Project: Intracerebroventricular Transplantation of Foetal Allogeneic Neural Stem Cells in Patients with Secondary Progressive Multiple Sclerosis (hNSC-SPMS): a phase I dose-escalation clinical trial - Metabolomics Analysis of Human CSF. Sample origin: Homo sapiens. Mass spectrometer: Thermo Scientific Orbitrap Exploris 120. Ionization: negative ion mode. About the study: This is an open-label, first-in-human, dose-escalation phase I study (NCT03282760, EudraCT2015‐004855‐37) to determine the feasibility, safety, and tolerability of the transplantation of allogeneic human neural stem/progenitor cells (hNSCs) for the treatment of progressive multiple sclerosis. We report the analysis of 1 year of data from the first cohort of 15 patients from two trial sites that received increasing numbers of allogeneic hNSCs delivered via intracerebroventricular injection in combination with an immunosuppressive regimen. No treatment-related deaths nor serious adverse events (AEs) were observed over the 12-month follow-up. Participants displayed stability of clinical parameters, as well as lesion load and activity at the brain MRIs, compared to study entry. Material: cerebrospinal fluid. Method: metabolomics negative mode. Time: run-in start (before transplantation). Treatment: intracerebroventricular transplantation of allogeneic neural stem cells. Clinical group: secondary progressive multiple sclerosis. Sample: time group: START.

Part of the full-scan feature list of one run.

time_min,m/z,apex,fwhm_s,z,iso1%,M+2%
1.96,143.1078,5.6e5,1,-,-,-
1.96,283.1039,4.2e5,10,-,-,-
1.96,91.0220,2.3e5,2,-,-,-
1.96,201.1496,1.5e5,2,-,-,-
1.96,215.0328,9.6e4,8,-,-,-
1.96,235.0648,1.7e5,1,-,-,-
1.96,323.1686,1.4e5,2,-,-,-
1.96,401.2180,1.1e5,3,-,-,-
1.96,155.0714,1.0e5,1,-,-,-
1.96,325.1658,7.8e4,5,-,-,-
1.97,301.0601,1.0e6,1,-,-,-
1.97,297.1196,4.6e5,10,-,-,-
1.97,421.2232,4.3e5,1,-,-,-
1.97,226.9869,3.4e5,1,-,-,-
1.97,379.1561,2.9e5,1,-,-,-
1.97,407.2075,2.8e5,1,-,-,-
1.97,393.1716,2.6e5,1,-,-,-
1.97,150.9888,2.6e5,1,-,-,-
1.97,253.0933,2.0e5,10,-,-,-
1.97,302.0592,1.2e5,2,-,-,-
1.97,329.1758,1.1e5,1,-,-,-
1.97,303.0571,6.7e4,2,-,-,-
1.97,279.1636,1.0e6,1,-,-,-
1.97,299.0264,9.9e5,1,-,-,-
1.97,138.0197,2.3e5,2,-,-,-
1.97,369.1273,2.0e5,1,-,-,-
1.97,125.8990,1.5e5,10,-,-,-
1.97,214.8329,1.5e5,5,-,-,-
1.97,208.1092,1.4e5,11,-,-,-
1.97,212.1292,9.8e4,1,-,-,-
1.97,159.0664,8.1e4,4,-,-,-
1.97,219.0877,7.7e4,5,-,-,-
1.97,239.1289,5.9e4,5,-,-,-
1.98,123.9021,5.0e5,11,-,-,-
1.98,166.9937,1.5e5,16,-,-,-
1.98,329.2334,1.3e5,2,-,-,-
1.98,339.1813,1.3e5,1,-,-,-
1.98,156.0666,6.0e4,2,-,-,-
1.98,305.2156,9.5e5,1,1,14,-
1.98,168.0302,4.8e5,2,-,-,-
1.98,253.0754,2.0e5,2,-,-,-
1.98,445.2961,1.2e5,1,-,-,-
1.98,297.2071,9.5e4,1,-,-,-
1.98,216.8303,7.4e4,3,-,-,-
1.99,161.1004,8.7e5,8,-,-,-
1.99,126.9646,5.1e5,2,-,-,-
1.99,212.8347,1.5e5,6,-,-,-
1.99,273.0751,1.1e5,9,-,-,-
1.99,329.2882,3.3e5,9,1,25,-
1.99,277.1807,1.0e5,1,-,-,-
1.99,337.1844,7.7e4,2,-,-,-
2.00,150.0019,4.1e5,2,-,-,-
2.00,125.9004,2.3e5,10,-,-,-
2.00,407.1872,2.0e5,1,-,-,-
2.00,237.0440,1.8e5,1,-,-,-
2.00,443.0657,1.6e5,1,-,-,-
2.00,383.0444,1.5e5,1,-,-,-
2.00,383.1428,1.4e5,1,-,-,-
2.00,103.9567,1.1e5,9,-,-,-
2.00,239.0233,1.1e5,1,-,-,-
2.00,332.1740,1.0e5,1,-,-,-
2.00,307.1551,1.0e5,1,-,-,-
2.00,127.8973,8.9e4,8,-,-,-
2.00,303.1814,8.4e4,3,-,-,-
2.00,397.2266,1.2e6,1,-,-,-
2.00,421.2266,6.6e5,1,-,-,-
2.00,129.0921,2.0e5,2,-,-,-
2.01,207.1058,1.1e6,4,-,-,-
2.01,805.3809,1.2e5,1,3,84,-
2.01,271.1915,7.3e4,2,-,-,-
2.01,253.1445,6.5e4,9,-,-,-
2.01,353.0137,1.3e6,1,-,-,-
2.01,199.1340,7.9e5,2,1,14,-
2.01,257.1758,6.3e5,2,1,17,-
2.01,355.0107,5.4e5,1,-,-,-
2.01,178.0768,4.9e5,1,-,-,-
2.01,318.0361,4.5e5,1,-,-,-
2.01,275.1141,4.2e5,2,-,-,-
2.01,319.0339,4.0e5,1,-,-,-
2.01,261.0984,3.6e5,2,-,-,-
2.01,321.1196,2.5e5,2,-,-,-
2.01,415.2339,2.4e5,1,-,-,-
2.01,354.0126,2.3e5,1,-,-,-
2.01,380.0326,2.3e5,1,-,-,-
2.01,269.1759,1.5e5,2,-,-,-
2.01,722.6865,1.1e5,1,-,-,-
2.01,367.0294,9.5e4,2,-,-,-
2.01,573.3296,7.9e4,1,-,-,-
2.01,708.3485,5.8e5,1,3,125,-
2.01,302.0050,3.1e5,1,-,-,-
2.01,347.0112,2.9e5,1,-,-,-
2.01,303.0025,2.3e5,1,-,-,-
2.01,389.1817,1.3e5,1,-,-,-
2.01,261.0805,1.2e5,2,-,-,-
2.02,403.1972,2.8e5,1,-,-,-
2.02,313.0422,2.2e5,2,-,-,-
2.02,409.2362,1.5e5,2,-,-,-
2.02,291.1601,1.4e5,2,-,-,-
2.02,421.2029,1.1e5,1,-,-,-
2.02,403.3064,1.1e5,14,-,-,-
2.02,66.0098,9.6e4,77,-,-,-
2.02,171.8317,8.4e4,6,-,-,-
2.02,449.0433,7.5e4,3,-,-,-
2.02,357.1918,6.6e4,4,-,-,-
2.02,169.0870,2.6e5,1,-,-,-
2.02,358.9932,1.9e5,2,-,-,-
2.02,445.2961,1.8e5,1,-,-,-
2.02,211.1339,1.4e5,3,-,-,-
2.02,227.7936,1.2e5,11,-,-,-
2.02,329.1526,9.6e4,1,-,-,-
2.02,285.2072,8.9e4,6,-,-,-
2.02,209.1184,7.1e4,6,-,-,-
2.02,479.1180,6.4e4,3,-,-,-
2.02,315.1813,6.1e4,5,-,-,-
2.03,300.0256,6.9e5,2,1,8,7
2.03,237.0440,4.7e5,1,-,-,-
2.03,335.1174,4.0e5,2,-,-,-
2.03,417.1557,1.1e5,2,-,-,-
2.03,337.2055,1.1e6,1,-,-,-
2.03,302.0592,3.5e5,1,-,-,-
2.03,259.1191,3.1e5,1,-,-,-
2.03,226.0247,3.0e5,1,-,-,-
2.03,285.1707,2.9e5,2,-,-,-
2.03,167.8367,2.7e5,9,-,-,-
2.03,277.1297,2.7e5,1,-,-,-
2.03,167.0201,2.3e5,1,-,-,-
2.03,335.1353,2.2e5,3,-,-,-
2.03,316.0796,1.7e5,1,-,-,-
2.03,291.0313,1.5e5,2,-,-,-
2.03,269.0339,1.4e5,2,-,-,-
2.03,917.9812,1.2e5,4,-,-,-
2.03,431.0321,1.1e5,2,-,-,-
2.03,371.0841,9.6e4,5,-,-,-
2.03,146.0347,9.0e4,5,-,-,-
2.03,287.1865,7.7e4,2,-,-,-
2.04,270.2075,5.5e5,1,-,-,-
2.04,134.8661,4.5e5,9,-,-,-
2.04,180.9568,3.8e5,7,-,-,-
2.04,454.0517,1.1e5,2,-,-,-
2.04,183.1027,1.1e5,3,-,-,-
2.04,228.9906,1.0e5,16,-,-,-
2.04,843.6593,9.5e4,6,-,-,-
2.04,455.2674,7.5e4,6,-,-,-
2.04,165.0557,6.5e4,6,-,-,-
2.04,497.1679,6.3e4,2,-,-,-
2.04,94.9807,6.2e4,2,-,-,-
2.04,221.8005,6.2e5,9,-,-,-
2.04,277.1445,5.9e5,1,-,-,-
2.04,136.8633,4.6e5,9,-,-,-
2.04,429.1802,4.3e5,8,-,-,-
2.04,427.0324,3.1e5,2,1,32,59
2.04,175.0764,2.2e5,3,-,-,-
2.04,391.0559,1.3e5,2,-,-,-
2.04,347.0939,1.0e5,9,-,-,-
2.04,115.0037,7.9e4,8,-,-,-
2.04,413.1664,7.5e4,4,-,-,-
2.04,447.1703,6.9e4,2,-,-,-
2.05,223.7983,6.6e5,9,1,17,64
2.05,417.2108,5.6e5,2,1,26,-
2.05,381.2316,5.1e5,1,-,-,-
2.05,846.6204,3.2e5,8,-,-,-
2.05,805.5796,3.1e5,8,-,-,-
2.05,152.0354,1.6e5,3,-,-,-
2.05,433.0121,1.6e5,2,-,-,-
2.05,868.6076,1.1e5,6,-,-,-
2.05,381.1953,1.0e5,2,-,-,-
2.05,269.8894,9.3e4,5,-,-,-
2.05,271.8877,8.7e4,5,-,-,-
2.05,181.0870,7.0e4,1,-,-,-
2.05,295.1552,6.2e4,2,-,-,-
2.05,163.0765,1.2e6,1,1,9,-
2.05,383.1747,3.6e5,9,-,-,-
2.05,445.2388,2.7e5,6,-,-,-
2.05,147.9465,2.7e5,11,-,-,-
2.05,265.0934,1.0e5,1,-,-,-
2.05,241.0026,9.8e4,1,-,-,-
2.05,715.1259,9.6e4,6,-,-,-
2.05,872.6939,9.2e4,8,-,-,-
2.05,185.0819,8.0e4,7,-,-,-
2.05,75.0088,6.3e4,2,-,-,-
2.05,275.1141,1.1e6,1,-,-,-
2.05,215.1653,8.4e5,1,-,-,-
2.05,357.0138,7.4e5,3,-,-,-
2.05,316.0746,5.0e5,1,-,-,-
2.05,371.1382,4.3e5,9,1,14,-
2.05,357.1227,3.8e5,8,-,-,-
2.05,317.0726,3.8e5,1,-,-,-
2.05,321.2106,3.7e5,1,-,-,-
2.05,227.1653,3.0e5,1,-,-,-
2.05,283.0496,2.9e5,1,-,-,-
2.05,256.0542,2.7e5,2,-,-,-
2.05,831.5952,2.3e5,7,-,-,-
2.05,239.0234,2.0e5,2,-,-,-
2.05,243.1602,1.5e5,1,-,-,-
2.05,411.0012,1.5e5,2,-,-,-
2.05,191.0714,1.4e5,4,-,-,-
2.05,257.0514,1.4e5,2,-,-,-
2.05,227.0220,1.2e5,2,-,-,-
2.05,821.5666,1.2e5,6,-,-,-
2.05,359.0107,1.0e5,2,-,-,-
2.05,248.0800,9.6e4,7,-,-,-
2.05,112.9225,7.3e4,4,-,-,-
2.05,227.1288,7.2e4,7,-,-,-
2.05,103.0037,6.4e4,2,-,-,-
2.06,820.6009,3.2e5,8,-,-,-
2.06,469.2826,2.6e5,2,-,-,-
2.06,169.8336,2.6e5,8,-,-,-
2.06,182.9549,1.9e5,6,-,-,-
2.06,405.3043,1.6e5,5,-,-,-
2.06,847.6265,1.5e5,7,-,-,-
2.06,795.5505,1.5e5,5,-,-,-
2.06,870.6786,1.1e5,6,-,-,-
2.06,187.0976,1.0e5,4,-,-,-
2.06,770.5290,9.1e4,5,-,-,-
2.06,343.2674,9.1e4,5,-,-,-
2.06,917.4783,8.3e4,4,-,-,-
2.06,393.1044,8.0e4,5,-,-,-
2.06,631.1230,7.4e5,1,1,35,-
2.06,305.0315,7.0e5,2,-,-,-
2.06,291.0159,6.1e5,1,-,-,-
2.06,354.0304,2.6e5,2,-,-,-
2.06,329.2333,1.9e5,1,-,-,-
2.06,216.8538,1.8e5,6,-,-,-
2.06,397.0607,1.4e5,1,-,-,-
2.06,380.0499,1.1e5,1,-,-,-
2.06,802.5969,1.1e5,7,-,-,-
2.06,522.1375,1.1e5,17,-,-,-
2.06,282.9952,9.9e4,3,-,-,-
2.06,98.9068,9.7e4,6,-,-,-
2.06,138.8602,9.3e4,6,-,-,-
2.07,401.3021,9.7e5,1,1,19,-
2.07,283.2643,6.5e5,12,1,22,-
2.07,352.0332,6.1e5,2,-,-,-
2.07,378.0532,3.1e5,3,-,-,-
2.07,155.0017,2.4e5,12,-,-,-
2.07,379.0502,2.4e5,2,-,-,-
2.07,366.1677,2.3e5,6,-,-,-
2.07,156.9123,2.1e5,6,-,-,-
2.07,355.0282,1.8e5,1,-,-,-
2.07,391.2890,1.8e5,5,-,-,-
2.07,136.9669,1.4e5,6,-,-,-
2.07,383.0452,1.3e5,1,-,-,-
2.07,806.5868,1.1e5,4,-,-,-
2.07,371.0659,1.1e5,2,-,-,-
2.07,171.8319,1.1e5,4,-,-,-
2.07,429.0504,1.1e5,2,-,-,-
2.07,761.5811,8.6e4,9,-,-,-
2.07,449.3123,8.4e4,2,-,-,-
2.07,384.1755,6.0e4,4,-,-,-
2.07,844.6072,1.3e6,8,1,59,-
2.07,229.1809,7.8e5,1,-,-,-
2.07,804.5761,5.9e5,9,-,-,-
2.07,198.0594,3.9e5,1,-,-,-
2.07,177.0558,3.2e5,2,-,-,-
2.07,387.2865,2.6e5,1,-,-,-
2.07,245.8450,2.5e5,4,-,-,-
2.07,247.8430,2.2e5,5,-,-,-
2.07,390.2948,2.2e5,9,-,-,-
2.07,803.1969,1.9e5,3,1,65,-
2.07,869.6754,1.8e5,8,-,-,-
2.07,149.9447,1.5e5,11,-,-,-
2.07,769.5349,1.4e5,4,-,-,-
2.07,465.3074,1.3e5,5,-,-,-
2.07,895.1551,1.3e5,3,-,-,-
2.07,276.1176,1.3e5,3,-,-,-
2.07,445.0847,1.2e5,12,-,-,-
2.07,804.6123,1.1e5,7,1,69,-
2.07,361.2780,1.1e5,4,-,-,-
2.07,403.2522,1.1e5,3,-,-,-
2.07,730.1425,1.0e5,5,-,-,-
2.07,810.5291,9.4e4,7,-,-,-
2.07,716.1261,7.8e4,6,-,-,-
2.07,855.6593,7.4e4,4,-,-,-
2.07,256.8464,6.6e4,2,-,-,-
2.07,918.4821,6.6e4,4,-,-,-
2.07,118.9328,6.5e4,5,-,-,-
2.07,797.1262,6.3e4,2,-,-,-
2.08,305.0671,9.2e5,1,-,-,-
2.08,134.8947,7.7e5,4,-,-,-
2.08,237.0441,7.4e5,1,-,-,-
2.08,830.5919,5.1e5,8,-,-,-
2.08,341.0437,3.4e5,1,-,-,-
2.08,473.4031,2.9e5,2,1,42,-
2.08,470.2612,2.4e5,6,-,-,-
2.08,177.0921,2.1e5,3,-,-,-
2.08,871.6906,1.8e5,6,-,-,-
2.08,305.1758,1.8e5,2,-,-,-
2.08,893.1565,1.5e5,3,-,-,-
2.08,870.6233,1.3e5,8,1,75,-
2.08,241.2173,1.3e5,9,-,-,-
2.08,283.1915,1.2e5,3,-,-,-
2.08,744.1398,1.2e5,3,-,-,-
2.08,404.2920,1.0e5,2,-,-,-
2.08,745.1379,1.0e5,4,-,-,-
2.08,469.2922,1.0e5,5,-,-,-
2.08,153.8686,9.4e4,4,-,-,-
2.08,503.1081,8.9e4,7,-,-,-
2.08,501.1107,6.8e4,4,-,-,-
2.08,255.0546,1.2e6,1,-,-,-
2.08,213.1496,8.2e5,2,1,11,-
2.08,271.1915,5.3e5,1,-,-,-
2.08,417.3222,4.4e5,12,1,31,-
2.08,215.0514,2.6e5,1,-,-,-
2.08,256.0541,2.2e5,1,-,-,-
2.08,794.5475,2.1e5,6,-,-,-
2.08,158.9391,1.6e5,5,-,-,-
2.08,381.1954,1.4e5,2,-,-,-
2.08,832.6067,1.4e5,7,1,63,-
2.08,241.1810,1.3e5,3,-,-,-
2.08,729.1416,1.2e5,6,-,-,-
2.08,191.1078,9.5e4,3,-,-,-
2.08,368.2188,9.0e4,5,-,-,-
2.08,594.1229,8.7e4,6,-,-,-
2.08,876.5062,8.7e4,6,-,-,-
2.08,308.1978,7.8e4,3,-,-,-
2.09,301.0057,7.9e5,1,-,-,-
2.09,489.2777,4.1e5,1,-,-,-
2.09,357.2283,3.3e5,2,-,-,-
2.09,779.5637,2.8e5,8,1,44,-
2.09,794.5822,2.7e5,7,1,21,-
2.09,293.1758,2.6e5,2,-,-,-
2.09,302.0052,1.7e5,1,-,-,-
2.09,421.0298,1.2e5,2,-,-,-
2.09,219.1025,1.1e5,2,-,-,-
2.09,431.2276,1.1e5,2,-,-,-
2.09,359.2625,1.1e5,5,-,-,-
2.09,138.9651,8.6e4,4,-,-,-
2.09,850.4910,8.3e4,5,-,-,-
2.09,249.8406,8.0e4,6,-,-,-
2.09,363.1851,8.0e4,3,-,-,-
2.09,160.0377,7.9e4,2,-,-,-
2.09,896.1534,7.8e4,2,-,-,-
2.09,804.1057,7.7e4,2,-,-,-
2.09,387.2935,6.5e4,2,-,-,-
2.09,352.2067,5.1e5,8,1,20,-
2.09,417.3406,4.1e5,7,1,27,-
2.09,375.0788,3.3e5,1,-,-,-
2.09,253.2173,2.2e5,5,-,-,-
2.09,65.0145,1.8e5,5,-,-,-
2.09,281.2486,1.7e5,7,-,-,-
2.09,367.2224,1.5e5,3,-,-,-
2.09,417.2680,1.5e5,6,-,-,-
2.09,155.1078,1.1e5,5,-,-,-
2.09,525.2013,1.1e5,11,-,-,-
2.10,389.2922,8.7e5,11,-,-,-
2.10,341.1740,6.2e5,6,1,14,36
2.10,403.3248,1.9e5,3,-,-,-
2.10,205.0870,1.9e5,2,-,-,-
2.10,820.5637,1.4e5,7,-,-,-
2.10,894.1566,1.2e5,4,-,-,-
2.10,430.1818,8.9e4,8,-,-,-
2.10,185.1547,7.3e4,6,-,-,-
2.10,421.2992,6.7e4,3,-,-,-
2.10,201.9574,6.6e4,3,-,-,-
2.10,306.2013,6.7e5,6,-,-,-
2.10,189.0921,5.0e5,1,-,-,-
2.10,335.1173,4.6e5,1,-,-,-
2.10,352.2018,2.7e5,5,1,37,-
2.10,449.2945,2.5e5,4,-,-,-
2.10,520.3939,2.5e5,3,-,-,-
2.10,509.3620,1.3e5,6,-,-,-
2.10,444.2452,1.2e5,7,-,-,-
2.10,674.0972,1.2e5,3,-,-,-
2.10,112.9880,1.1e5,4,-,-,-
2.10,451.2917,1.1e5,6,-,-,-
2.10,161.9136,9.7e4,6,-,-,-
2.10,598.0992,8.3e4,2,-,-,-
2.10,157.1234,6.2e5,1,-,-,-
2.10,534.4093,4.3e5,3,-,-,-
2.10,421.1482,3.2e5,9,-,-,-
2.11,357.0139,1.3e6,2,-,-,-
2.11,89.0244,8.5e5,3,-,-,-
2.11,468.2899,1.1e6,23,-,-,-
2.11,301.0057,1.0e6,1,-,-,-
2.11,387.0971,9.4e5,2,-,-,-
2.11,127.0013,8.9e5,6,-,-,-
2.11,316.0573,6.5e5,2,-,-,-
2.12,242.0381,1.2e6,2,-,-,-
2.12,151.0065,8.2e5,2,-,-,-
2.12,673.0972,7.6e5,3,-,-,-
2.12,244.0528,7.5e5,2,-,-,-
2.12,587.2207,6.5e5,2,-,-,-
2.12,545.2647,1.3e6,2,-,-,-
2.12,126.9647,7.2e5,12,-,-,-
2.12,101.0244,4.9e5,4,-,-,-
2.13,212.0752,1.3e6,1,-,-,-
2.13,778.5603,7.2e5,12,-,-,-
2.13,359.0474,1.1e6,1,-,-,-
2.13,283.2643,8.1e5,8,-,-,-
2.13,150.0092,7.6e5,2,-,-,-
2.14,819.5951,9.8e5,7,-,-,-
2.14,793.5796,9.4e5,14,-,-,-
2.14,371.1381,6.4e5,5,-,-,-
2.14,804.5760,5.4e5,5,-,-,-
2.14,357.1226,4.8e5,2,-,-,-
2.14,366.2175,4.4e5,2,-,-,-
2.14,433.0119,3.6e5,2,-,-,-
2.14,598.0991,3.1e5,4,-,-,-
2.14,221.8005,3.0e5,3,-,-,-
2.14,671.0997,1.3e6,6,1,53,-
